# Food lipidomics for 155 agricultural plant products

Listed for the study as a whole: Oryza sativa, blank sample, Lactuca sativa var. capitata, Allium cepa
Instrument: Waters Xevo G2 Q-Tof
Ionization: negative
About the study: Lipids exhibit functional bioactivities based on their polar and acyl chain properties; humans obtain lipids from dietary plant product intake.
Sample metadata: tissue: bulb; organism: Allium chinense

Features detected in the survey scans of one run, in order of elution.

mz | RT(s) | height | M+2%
134.035 | 628 | 1.8e2 | -
182.856 | 628 | 5.5e2 | -
322.712 | 628 | 3.8e2 | -
221.848 | 629 | 2.8e2 | -
695.477 | 629 | 5.2e2 | -
133.041 | 629 | 2.4e2 | -
672.467 | 630 | 3.3e2 | -
696.469 | 630 | 2.4e2 | -
159.978 | 630 | 2.1e2 | -
150.065 | 630 | 2.5e2 | -
219.846 | 630 | 6.4e2 | -
673.482 | 630 | 3.6e2 | -
134.897 | 630 | 2.8e2 | -
148.053 | 630 | 2.3e2 | -
102.934 | 630 | 2.4e2 | -
155.034 | 630 | 2.3e2 | -
157.935 | 631 | 4.0e2 | -
106.041 | 631 | 3.0e2 | -
672.468 | 631 | 4.4e2 | -
146.965 | 631 | 5.5e2 | -
695.468 | 631 | 4.1e2 | -
136.055 | 631 | 2.7e2 | -
144.883 | 632 | 5.1e2 | -
199.807 | 632 | 3.6e2 | -
139.005 | 632 | 2.8e2 | -
322.713 | 632 | 5.8e2 | -
123.059 | 632 | 4.0e2 | -
121.042 | 632 | 2.5e2 | -
115.918 | 632 | 3.8e2 | -
697.474 | 632 | 3.0e2 | -
139.010 | 633 | 2.4e2 | -
148.054 | 633 | 3.4e2 | -
159.977 | 633 | 2.6e2 | -
146.968 | 634 | 3.8e2 | -
201.957 | 634 | 2.4e2 | -
136.052 | 634 | 2.6e2 | -
142.881 | 634 | 3.8e2 | -
199.801 | 634 | 3.2e2 | -
485.279 | 635 | 1.8e2 | -
157.931 | 635 | 1.8e2 | -
